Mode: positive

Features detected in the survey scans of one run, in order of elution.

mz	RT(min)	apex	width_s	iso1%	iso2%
393.953	2.88	5.1e3	3	-	-
474.908	2.88	3.3e3	2	81	-
520.803	2.89	2.5e4	3	55	-
516.313	2.89	1.2e4	2	25	-
785.396	2.89	3.8e3	2	96	-
637.865	2.89	6.5e3	3	63	-
681.381	2.90	7.2e3	3	71	-
231.910	2.91	5.1e3	3	-	-
455.159	2.91	3.5e3	3	-	-
462.745	2.91	3.2e3	2	-	-
520.332	2.91	1.8e4	2	-	-
525.285	2.91	8.6e3	2	-	-
257.975	2.93	8.0e3	4	-	-
572.815	2.93	6.1e3	3	58	-
394.860	2.93	3.5e3	3	-	-
471.259	2.93	3.9e3	3	-	-
471.009	2.93	3.7e3	3	-	-
564.319	2.94	8.8e3	2	63	-
599.838	2.96	1.0e4	3	63	-
239.966	2.96	9.8e3	8	-	-
448.212	2.96	3.4e3	2	79	-
701.385	2.96	4.0e3	2	-	-
564.358	2.97	1.3e4	2	23	-
569.315	2.97	5.8e3	2	27	-
276.126	2.98	4.6e3	3	-	-
441.398	2.99	5.5e3	2	-	-
282.903	2.99	3.7e3	3	-	-
459.229	3.00	8.3e3	3	64	-
257.975	3.00	8.2e3	2	-	-
459.481	3.00	8.0e3	2	-	-
684.814	3.00	4.9e3	3	-	-
656.306	3.00	3.5e3	3	-	-
703.788	3.00	3.3e3	3	-	-
611.967	3.00	4.0e3	2	-	-
183.185	3.00	3.5e3	3	-	-
436.754	3.01	4.8e3	2	84	-
265.223	3.01	3.2e3	2	-	-
316.055	3.02	1.9e4	2	-	-
188.920	3.02	1.1e4	1	-	-
318.876	3.02	9.1e3	1	-	-
88.023	3.02	7.3e3	1	-	-
101.950	3.02	5.4e3	24	-	-
100.111	3.02	4.3e3	2	-	-
167.012	3.02	1.8e4	124	-	-
257.979	3.02	7.7e3	13	-	-
556.322	3.02	4.6e3	2	71	-
783.361	3.02	4.3e3	3	-	-
779.357	3.02	3.6e3	2	-	-
779.562	3.03	3.9e3	2	-	-
779.762	3.03	3.8e3	2	-	-
507.778	3.03	3.5e3	3	-	-
508.027	3.03	3.3e3	3	38	-
783.852	3.03	1.4e4	3	76	-
608.385	3.03	1.0e4	3	26	-
652.026	3.03	6.8e3	3	103	-
535.555	3.03	5.2e3	3	80	-
613.341	3.03	4.2e3	3	-	-
363.169	3.03	3.5e3	2	-	-
427.167	3.04	1.0e4	2	21	35
694.376	3.04	4.5e3	2	98	-
720.334	3.04	4.3e3	3	65	-
536.237	3.04	4.2e3	4	-	-
274.965	3.05	3.4e3	25	-	-
256.954	3.05	3.3e3	34	-	-
478.295	3.06	5.9e3	3	52	-
279.096	3.06	6.7e3	3	-	-
540.040	3.07	6.4e3	3	-	-
539.791	3.07	5.3e3	3	79	-
282.903	3.08	3.8e3	4	-	-
457.175	3.09	1.2e4	2	22	32
484.247	3.09	4.9e3	2	54	-
556.989	3.09	2.4e4	2	97	-
652.411	3.09	7.8e3	2	27	-
834.979	3.09	6.5e3	3	97	-
569.637	3.09	5.7e3	3	83	-
427.481	3.09	4.6e3	3	51	-
427.734	3.09	4.0e3	3	-	-
657.366	3.09	3.5e3	2	-	-
427.729	3.10	3.9e3	2	-	-
215.092	3.10	4.5e3	78	-	-
411.170	3.11	7.9e3	2	17	39
539.299	3.11	3.3e3	3	89	-
243.206	3.12	2.4e4	3	14	-
726.339	3.12	2.0e4	3	75	-
497.211	3.12	5.7e3	3	76	-
470.761	3.13	1.5e4	3	57	-
513.812	3.13	8.4e3	3	54	-
755.741	3.13	7.4e3	3	141	-
422.552	3.13	7.1e3	3	66	-
614.349	3.13	5.8e3	3	73	-
633.321	3.13	5.8e3	2	63	-
536.055	3.13	4.0e3	3	-	-
257.975	3.14	7.6e3	3	-	-
696.437	3.14	5.2e3	2	32	-
752.639	3.14	4.3e3	3	54	-
273.166	3.15	1.6e4	4	13	-
716.378	3.15	4.5e3	2	50	-
713.682	3.15	3.4e3	2	102	-
239.088	3.16	2.3e4	3	-	-
217.107	3.16	6.3e3	3	-	-
573.301	3.16	3.6e3	2	-	-
173.080	3.16	3.4e3	3	-	-
229.139	3.16	9.3e3	7	17	-
358.714	3.17	9.5e3	2	38	-
377.686	3.17	3.3e3	3	33	-
241.105	3.18	6.6e3	2	-	-
740.462	3.19	4.4e3	2	39	-
236.999	3.20	3.3e3	30	-	-
272.933	3.21	9.8e3	56	-	-
282.903	3.21	4.0e3	10	-	-
740.764	3.21	3.9e3	3	-	-
430.242	3.22	1.3e4	2	20	-
286.227	3.22	7.9e3	2	-	-
271.117	3.22	4.6e3	3	-	-
257.975	3.22	7.3e3	3	24	-
784.487	3.23	3.4e3	2	-	-
645.594	3.25	5.8e3	2	44	-
645.344	3.25	4.4e3	3	120	-
956.997	3.26	3.4e3	3	-	-
622.347	3.26	1.4e4	2	65	-
257.979	3.26	7.8e3	8	-	-
633.337	3.26	5.4e3	3	66	-
641.318	3.26	5.2e3	2	65	-
427.884	3.26	4.0e3	2	77	-
957.140	3.26	3.6e3	4	-	-
259.203	3.27	1.1e4	2	14	-
567.293	3.27	3.3e3	3	53	-
123.040	3.28	1.3e4	182	-	-
793.433	3.29	1.0e4	2	133	-
203.063	3.29	8.1e3	4	-	-
553.781	3.29	6.9e3	3	35	-
553.531	3.29	6.4e3	3	76	-
794.430	3.29	4.4e3	3	-	-
737.703	3.29	3.4e3	3	134	-
605.069	3.29	3.2e3	2	-	-
299.110	3.30	2.6e4	3	12	-
199.188	3.30	4.2e3	165	-	-
315.078	3.30	3.8e3	3	-	-
282.907	3.31	3.6e3	5	-	-
445.288	3.32	3.6e3	3	48	-
767.163	3.32	3.4e3	4	-	-
285.131	3.32	6.8e3	3	-	-
185.114	3.33	1.0e4	2	-	-
705.559	3.33	6.9e3	6	-	-
830.759	3.33	6.7e3	5	-	-
725.015	3.33	6.4e3	3	-	-
869.814	3.33	6.1e3	3	-	-
939.626	3.33	6.0e3	3	-	-
869.610	3.33	5.8e3	2	24	-
870.016	3.33	5.3e3	3	-	-
996.406	3.33	4.9e3	2	-	-
714.730	3.33	4.6e3	5	-	-
870.214	3.33	4.4e3	3	-	-
724.848	3.33	4.1e3	3	119	-
779.701	3.33	4.1e3	4	-	-
369.146	3.33	3.5e3	3	-	-
725.347	3.33	3.3e3	2	-	-
705.223	3.33	2.6e4	5	-	-
766.699	3.33	1.1e4	5	-	-
906.190	3.33	5.1e3	5	-	-
767.008	3.33	5.0e3	4	-	-
996.311	3.33	3.8e3	3	74	-
766.856	3.34	1.1e4	4	-	-
830.596	3.34	9.2e3	5	-	-
712.010	3.34	8.5e3	4	-	-
769.611	3.34	7.8e3	3	-	-
906.102	3.34	6.9e3	2	-	-
712.294	3.34	4.6e3	3	-	-
830.925	3.34	3.6e3	4	-	-
769.245	3.34	2.8e4	3	-	-
846.069	3.34	2.1e4	4	-	-
769.426	3.34	1.6e4	3	-	-
779.520	3.34	5.3e3	3	-	-
664.681	3.34	4.6e3	4	-	-
846.570	3.34	3.6e3	2	-	-
705.392	3.35	1.5e4	5	-	-
858.407	3.35	6.6e3	2	-	-
858.610	3.35	5.3e3	3	-	-
858.209	3.35	5.1e3	2	-	-
858.811	3.35	4.5e3	2	-	-
715.343	3.35	4.5e3	3	100	-
467.300	3.35	4.0e3	3	49	-
996.711	3.35	3.3e3	3	-	-
240.150	3.35	1.5e4	3	-	-
715.510	3.35	5.2e3	3	68	-
664.747	3.35	3.8e3	3	-	-
536.282	3.36	3.8e3	3	62	-
942.395	3.37	3.5e4	2	84	-
939.952	3.37	1.9e4	7	-	-
594.547	3.37	5.6e3	3	39	-
628.600	3.37	5.5e3	3	87	-
961.369	3.37	5.1e3	2	94	-
594.294	3.37	4.6e3	3	94	-
653.897	3.37	4.3e3	2	79	-
940.185	3.38	1.7e4	5	-	-
641.247	3.38	1.4e4	2	87	-
940.297	3.38	1.1e4	5	-	-
940.408	3.38	6.4e3	5	-	-
481.438	3.38	4.3e3	2	-	-
481.189	3.38	4.3e3	2	67	-
841.108	3.38	3.6e3	3	-	-
998.627	3.38	2.1e4	3	-	-
998.941	3.38	1.2e4	4	-	-
999.065	3.38	6.8e3	5	-	-
489.313	3.38	5.1e3	3	49	-
940.065	3.39	2.2e4	5	-	-
887.777	3.39	8.3e3	5	-	-
888.007	3.39	6.4e3	4	-	-
932.773	3.39	4.7e3	3	-	-
933.183	3.40	8.2e3	3	-	-
431.195	3.40	6.8e3	3	-	-
411.193	3.41	4.2e4	3	18	5
425.667	3.41	3.9e4	2	-	-
426.676	3.41	2.2e4	2	-	-
463.143	3.41	1.5e4	3	18	37
855.374	3.41	1.5e4	2	38	83
509.139	3.41	1.4e4	2	22	36
447.387	3.41	1.3e4	2	-	-
377.184	3.41	1.0e4	3	19	31
126.127	3.41	9.7e3	3	-	-
532.145	3.41	3.4e3	3	-	-
389.208	3.41	5.2e3	3	-	-
451.168	3.41	4.7e3	3	-	-
526.128	3.41	4.4e3	3	-	-
932.946	3.42	9.4e3	4	-	-
511.327	3.42	5.5e3	2	48	-
881.112	3.42	4.7e3	3	-	-
881.342	3.42	3.9e3	3	-	-
881.280	3.42	4.8e3	3	-	-
203.063	3.43	8.2e3	3	-	-
805.390	3.44	5.5e3	3	-	-
805.588	3.44	4.9e3	2	-	-
873.941	3.44	3.8e3	3	58	-
760.584	3.44	3.5e3	11	-	-
805.190	3.44	4.3e3	3	-	-
805.786	3.44	3.3e3	3	-	-
533.340	3.45	6.2e3	2	53	-
118.065	3.45	5.9e3	16	-	-
363.168	3.45	3.7e3	3	-	-
397.175	3.45	4.5e3	2	-	-
775.575	3.47	4.3e3	3	-	-
555.353	3.48	7.6e3	2	54	-
775.425	3.48	5.5e3	4	-	-
329.188	3.48	3.8e3	2	-	-
229.142	3.48	3.3e3	4	-	-
904.497	3.48	3.3e3	3	-	-
304.247	3.48	9.6e3	2	19	-
720.794	3.48	5.0e3	2	67	-
835.154	3.48	4.1e3	4	-	-
701.824	3.48	4.1e3	3	67	-
723.931	3.49	3.7e3	3	-	-
775.716	3.49	3.4e3	3	-	-
723.799	3.49	4.7e3	4	-	-
577.368	3.50	7.8e3	3	57	-
878.344	3.50	5.9e3	3	81	-
331.209	3.50	7.3e3	4	16	-
98.985	3.51	5.0e3	3	-	-
183.078	3.51	3.5e3	3	-	-
298.045	3.52	4.5e4	2	-	-
316.055	3.52	1.5e4	1	-	-
188.919	3.52	1.1e4	2	-	-
194.154	3.52	9.8e3	116	-	-
280.097	3.52	7.9e3	2	-	-
151.035	3.52	7.0e3	35	-	-
100.112	3.52	5.2e3	2	-	-
185.022	3.52	7.1e3	41	-	-
90.526	3.52	4.5e3	117	-	-
282.903	3.52	4.2e3	13	-	-
599.380	3.53	8.6e3	2	51	-
257.979	3.53	6.9e3	26	-	-
156.041	3.53	4.8e3	140	-	-
763.429	3.53	3.6e3	3	85	-
679.354	3.54	7.7e3	3	67	-
171.148	3.55	1.1e4	3	11	-
465.889	3.55	3.9e3	3	75	-
698.329	3.55	3.7e3	3	72	-
712.049	3.55	2.9e4	2	123	-
621.893	3.56	4.5e3	3	39	-
648.767	3.56	8.1e3	3	59	-
848.214	3.56	6.1e3	3	-	-
847.963	3.56	5.2e3	2	66	-
678.573	3.56	4.9e3	3	-	-
678.772	3.56	4.8e3	3	-	-
647.974	3.56	3.2e3	2	105	-
629.792	3.57	3.7e3	3	67	-
678.374	3.57	3.2e3	2	-	-
643.407	3.57	7.0e3	2	68	-
779.405	3.57	3.4e3	3	105	-
706.873	3.60	3.4e4	2	77	-
714.856	3.60	3.1e4	3	79	-
476.908	3.60	2.4e4	3	74	-
725.845	3.60	1.1e4	2	73	-
733.829	3.60	9.5e3	2	70	-
970.423	3.60	9.1e3	2	105	-
717.862	3.60	7.0e3	2	86	-
665.418	3.60	6.1e3	3	68	-
471.581	3.60	4.3e3	3	85	-
659.935	3.60	4.2e3	3	106	-
613.342	3.61	2.2e4	2	67	-
998.500	3.61	6.3e3	3	23	-
236.168	3.61	5.4e3	5	-	-
489.554	3.61	4.9e3	3	79	-
736.837	3.61	4.2e3	3	85	-
998.299	3.61	4.8e3	3	27	-
832.084	3.61	3.6e3	3	80	-
149.060	3.62	1.7e4	3	8	-
279.092	3.62	7.7e3	89	-	-
998.098	3.62	3.5e3	3	-	-
687.432	3.62	6.3e3	3	68	-
199.131	3.62	4.8e3	1	-	-
295.049	3.62	4.3e3	3	-	-
430.333	3.62	3.7e3	3	-	-
646.576	3.63	1.6e4	3	43	-
646.323	3.64	1.1e4	3	116	-
861.426	3.64	5.5e3	3	149	-
478.975	3.64	3.9e3	2	71	-
312.151	3.64	3.2e3	3	-	-
709.444	3.64	6.5e3	3	82	-
768.420	3.65	5.0e3	3	-	-
921.901	3.65	4.2e3	3	-	-
768.250	3.65	3.7e3	3	132	-
921.702	3.65	3.4e3	3	-	-
234.203	3.65	3.4e3	3	-	-
922.102	3.66	4.2e3	3	-	-
703.575	3.66	7.1e3	22	44	-
231.908	3.66	6.1e3	53	-	-
731.457	3.66	5.9e3	3	72	-
493.649	3.66	4.9e3	3	73	-
768.759	3.66	3.3e3	3	-	-
272.933	3.68	9.7e3	16	-	-
753.469	3.68	5.9e3	3	74	-
508.327	3.68	5.6e3	2	80	-
371.264	3.68	3.8e3	22	-	-
917.090	3.68	3.6e3	3	-	-
764.415	3.68	3.3e3	3	-	-
884.679	3.68	9.2e3	3	-	-
884.477	3.68	8.5e3	2	21	-
884.879	3.68	8.1e3	3	-	-
737.233	3.68	7.2e3	3	108	-
737.737	3.68	5.6e3	3	-	-
737.067	3.68	3.7e3	2	44	-
737.403	3.69	9.9e3	3	-	-
885.077	3.69	4.6e3	2	-	-
112.978	3.70	1.2e4	124	-	-
523.003	3.70	6.0e3	3	88	-
775.484	3.70	5.2e3	3	85	-
524.653	3.70	3.7e3	2	67	-
539.326	3.71	3.3e3	2	81	-
537.675	3.72	6.9e3	3	87	-
797.495	3.72	5.3e3	2	80	-
218.151	3.72	4.4e3	25	-	-
913.649	3.72	4.3e3	2	-	-
913.404	3.72	4.2e3	3	-	-
904.166	3.72	3.9e3	3	57	-
903.914	3.72	3.5e3	3	102	-
141.000	3.73	6.0e3	106	-	-
239.969	3.73	1.1e4	6	-	-
552.351	3.73	7.6e3	2	92	-
819.510	3.73	5.0e3	2	81	-
282.907	3.73	3.9e3	5	-	-
554.005	3.74	3.6e3	2	81	-
239.966	3.75	1.1e4	46	-	-
841.523	3.75	5.0e3	2	82	-
885.075	3.75	4.1e3	3	-	-
891.038	3.75	3.4e3	2	-	-
337.228	3.75	1.1e4	3	25	-
567.027	3.75	9.0e3	2	82	-
568.678	3.75	3.9e3	2	84	-
264.121	3.76	6.1e3	3	-	-
326.083	3.76	4.8e3	3	-	-
863.533	3.76	4.5e3	2	76	-
583.353	3.76	4.0e3	3	92	-
581.702	3.77	7.9e3	3	92	-
789.252	3.77	4.6e3	3	-	-
921.480	3.77	4.3e3	3	-	-
922.081	3.77	3.4e3	3	-	-
914.093	3.77	3.1e4	3	7	-
914.297	3.77	2.8e4	3	-	-
913.890	3.77	2.3e4	3	23	-
761.744	3.77	2.2e4	3	128	-
914.494	3.77	2.0e4	3	-	-
914.695	3.77	1.1e4	3	-	-
913.691	3.77	9.2e3	3	-	-
946.502	3.77	8.8e3	3	-	-
788.922	3.77	8.3e3	3	-	-
946.704	3.77	8.0e3	3	-	-
946.306	3.77	7.1e3	3	-	-
921.681	3.77	5.6e3	3	-	-
921.885	3.77	5.3e3	3	-	-
788.755	3.77	5.3e3	3	122	-
768.575	3.77	4.0e3	3	-	-
761.583	3.78	1.4e4	4	219	-
596.377	3.78	8.7e3	2	90	-
768.238	3.78	6.0e3	3	-	-
946.903	3.78	5.9e3	2	-	-
768.073	3.78	4.6e3	3	110	-
598.031	3.78	3.9e3	3	82	-
885.551	3.78	3.5e3	2	90	-
768.568	3.78	3.5e3	3	-	-
385.147	3.79	1.1e4	3	17	-
